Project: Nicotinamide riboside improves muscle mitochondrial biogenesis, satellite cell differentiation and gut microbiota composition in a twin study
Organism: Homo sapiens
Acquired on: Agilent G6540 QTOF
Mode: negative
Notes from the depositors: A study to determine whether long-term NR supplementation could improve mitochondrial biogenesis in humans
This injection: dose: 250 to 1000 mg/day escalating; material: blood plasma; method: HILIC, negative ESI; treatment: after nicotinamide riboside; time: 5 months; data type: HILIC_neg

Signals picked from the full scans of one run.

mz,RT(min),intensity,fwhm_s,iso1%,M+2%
195.053,1.07,2.3e3,2,-,-
500.997,1.07,1.4e3,13,-,-
562.300,1.07,1.3e3,4,-,-
115.040,1.10,5.0e3,2,-,-
278.993,1.11,1.3e3,7,-,-
568.361,1.15,3.2e3,4,32,-
634.333,1.16,1.4e3,3,-,-
566.346,1.17,3.8e3,4,40,-
226.995,1.19,1.5e3,12,-,-
372.999,1.19,1.4e3,6,-,-
564.331,1.20,4.5e3,4,33,-
540.331,1.22,1.2e4,4,29,-
608.319,1.22,2.7e3,4,46,-
530.302,1.23,1.9e3,3,-,-
612.331,1.24,3.7e3,4,30,-
588.331,1.25,4.1e3,4,28,-
590.344,1.26,1.6e3,4,-,-
558.329,1.26,1.3e3,5,-,-
568.361,1.27,1.6e4,4,32,6
636.348,1.27,2.4e3,4,-,-
1089.708,1.28,1.9e3,3,-,-
566.346,1.29,1.9e4,3,28,-
634.332,1.29,2.3e3,3,43,-
244.991,1.29,1.8e3,7,-,-
586.315,1.29,1.6e3,4,-,-
512.269,1.30,2.2e3,2,39,-
1087.691,1.30,1.9e3,3,63,-
556.316,1.30,1.7e3,3,-,-
1085.674,1.31,1.5e3,2,-,-
632.316,1.32,2.2e3,3,-,-
564.330,1.33,1.7e4,4,29,-
1083.661,1.33,1.5e3,2,-,-
1059.661,1.34,3.0e3,3,59,45
259.000,1.34,1.6e3,18,-,-
336.991,1.34,1.3e3,15,-,-
1531.995,1.35,1.4e3,2,-,-
540.330,1.36,4.7e4,4,26,5
1035.661,1.36,6.4e3,4,54,20
480.310,1.36,1.8e3,4,-,-
530.302,1.37,1.9e3,7,37,-
608.318,1.38,3.2e3,6,41,-
386.993,1.38,1.3e3,30,-,-
538.316,1.39,3.3e3,4,36,-
423.002,1.39,1.5e3,18,-,-
460.996,1.39,1.3e3,26,-,-
584.356,1.41,3.0e3,4,34,-
408.992,1.41,1.4e3,31,-,-
470.995,1.41,1.3e3,48,-,-
400.993,1.41,1.3e3,27,-,-
382.996,1.43,1.3e3,40,-,-
89.024,1.44,1.6e3,5,-,-
388.996,1.44,1.3e3,30,-,-
368.989,1.45,1.5e3,20,-,-
372.996,1.45,1.3e3,21,-,-
512.298,1.46,1.7e3,3,-,-
226.993,1.46,1.6e3,24,-,-
604.998,1.48,1.4e3,13,-,-
244.987,1.49,1.7e3,28,-,-
498.289,1.50,7.7e3,4,34,-
564.995,1.50,1.3e3,8,-,-
585.003,1.50,1.3e3,5,-,-
322.992,1.57,1.4e3,8,-,-
357.056,1.58,5.9e3,4,-,-
333.095,1.58,3.4e3,2,-,-
243.063,1.58,3.4e3,3,-,-
289.068,1.58,2.3e3,3,-,-
89.024,1.58,1.6e3,4,-,-
279.039,1.58,1.5e3,4,-,-
318.985,1.58,1.4e3,13,-,-
436.995,1.63,1.3e3,31,-,-
314.991,1.71,1.5e3,78,-,-
358.996,1.75,1.4e3,53,-,-
185.032,1.78,1.7e3,19,-,-
356.994,1.79,1.6e3,34,-,-
524.278,1.81,5.3e3,4,27,-
228.037,1.81,1.9e3,20,-,-
350.993,1.83,1.6e3,74,-,-
500.277,1.85,3.2e3,4,27,-
478.294,1.91,1.5e3,4,-,-
244.988,1.95,1.6e3,26,-,-
318.987,1.97,1.5e3,13,-,-
263.103,1.98,4.2e3,4,-,-
476.278,1.98,3.0e3,4,30,-
376.989,1.99,1.5e3,72,-,-
452.278,2.02,1.6e3,4,-,-
181.036,2.03,1.7e3,4,-,-
408.994,2.05,1.4e3,83,-,-
182.032,2.12,1.9e3,5,-,-
344.985,2.12,1.3e3,20,-,-
464.300,2.30,2.2e3,4,45,-
318.986,2.30,1.4e3,21,-,-
390.998,2.34,1.6e3,55,-,-
490.993,2.34,1.3e3,37,-,-
183.015,2.37,1.3e3,4,-,-
209.067,2.50,4.5e3,4,-,-
199.038,2.52,1.7e3,4,-,-
374.991,2.52,1.4e3,62,-,-
308.998,2.52,1.4e3,18,-,-
276.993,2.53,1.7e3,10,-,-
356.993,2.55,1.3e3,23,-,-
